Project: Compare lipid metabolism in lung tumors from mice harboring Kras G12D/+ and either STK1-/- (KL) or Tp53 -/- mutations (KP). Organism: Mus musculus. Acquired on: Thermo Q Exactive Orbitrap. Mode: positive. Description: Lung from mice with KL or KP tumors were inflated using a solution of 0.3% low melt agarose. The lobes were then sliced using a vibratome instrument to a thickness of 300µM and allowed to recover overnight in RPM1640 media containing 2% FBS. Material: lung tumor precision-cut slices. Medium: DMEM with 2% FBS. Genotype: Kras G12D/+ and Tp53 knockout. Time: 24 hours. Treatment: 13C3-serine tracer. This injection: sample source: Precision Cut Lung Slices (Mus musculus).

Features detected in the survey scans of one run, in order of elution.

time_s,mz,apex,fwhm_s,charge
760,1544.106,5.8e5,4,1
761,685.436,3.4e6,4,1
761,798.541,2.7e6,5,1
761,722.501,1.5e6,4,-
761,912.648,9.3e5,6,-
761,846.637,7.6e5,7,-
761,767.631,6.5e5,7,-
761,1347.884,6.4e5,3,1
761,607.391,2.1e6,4,-
761,1228.998,1.7e6,3,1
761,1513.215,7.5e5,2,-
761,524.540,6.7e5,4,-
761,1006.880,6.6e5,3,-
762,885.764,1.6e6,16,-
762,1134.789,1.5e6,6,1
762,687.496,1.3e6,5,-
762,624.237,9.1e5,5,1
762,964.781,8.1e5,6,-
762,665.514,3.0e6,6,1
762,1574.211,2.5e6,4,1
762,1538.153,2.1e6,6,1
762,1528.111,1.9e6,6,1
762,647.504,1.2e6,5,1
763,824.616,5.9e6,7,1
763,1508.198,2.7e6,4,1
763,1464.136,1.5e6,7,1
763,1548.190,1.0e6,8,1
763,1580.199,9.8e5,4,1
763,1564.166,9.4e5,9,1
763,1467.154,7.7e5,4,-
763,1536.133,7.1e5,5,1
763,1542.224,6.1e5,4,-
763,588.533,5.9e5,3,-
763,817.592,5.8e5,4,-
763,1497.109,5.5e5,3,-
763,1482.182,1.7e6,7,1
763,1496.162,1.7e6,7,1
763,1522.118,1.1e6,13,1
763,1528.164,5.4e5,5,-
764,1556.200,2.8e6,6,1
764,579.535,7.0e5,5,-
764,1563.212,6.7e5,4,-
764,1511.125,6.6e5,9,-
765,936.750,1.1e6,8,1
765,951.802,8.0e5,4,-
765,755.568,4.7e6,3,-
765,611.540,2.2e6,5,1
765,1582.216,8.1e5,8,-
765,1471.132,6.2e5,3,-
765,816.690,5.9e5,4,-
766,820.586,2.4e6,9,1
766,1530.124,1.7e6,5,1
766,800.557,1.6e6,7,-
766,1534.211,1.1e6,4,-
766,823.667,6.7e5,5,-
766,587.540,6.0e5,7,-
766,802.575,1.1e6,6,-
766,816.588,1.1e6,8,-
766,797.719,8.9e5,5,-
766,1520.106,8.3e5,7,-
766,793.703,7.4e5,6,-
766,1494.185,5.8e5,3,-
767,1480.111,2.3e6,5,1
767,1490.152,1.2e6,7,1
767,889.651,1.0e6,14,-
767,845.609,5.4e5,5,-
767,641.514,3.9e6,6,1
767,541.482,2.3e6,5,1
767,623.503,2.0e6,5,1
767,1600.226,1.3e6,7,1
767,575.503,6.6e5,4,-
768,782.651,2.1e6,6,1
768,915.811,1.3e6,9,1
768,854.720,1.2e6,8,1
768,598.604,1.2e6,4,-
768,886.768,1.1e6,14,-
768,811.749,1.1e6,19,-
768,663.495,1.1e6,5,1
768,852.714,8.7e5,5,-
768,1535.217,6.9e5,5,-
768,518.369,6.9e5,4,-
768,1547.250,6.1e5,3,-
768,563.465,2.7e6,4,1
768,596.525,1.3e6,4,-
768,580.593,1.0e6,5,-
768,716.595,7.1e5,9,-
769,1540.166,2.0e6,12,1
769,1518.175,1.0e6,10,-
769,809.742,7.5e5,4,-
769,861.617,6.4e5,3,-
769,807.635,1.6e6,5,1
769,639.496,9.6e5,5,-
769,850.631,8.0e5,9,1
769,520.472,7.9e5,4,-
769,893.777,7.6e5,5,-
769,561.488,6.2e5,4,-
770,697.365,6.0e6,5,1
770,1498.122,2.5e6,5,1
770,1584.234,1.9e6,5,-
770,1508.163,1.2e6,4,1
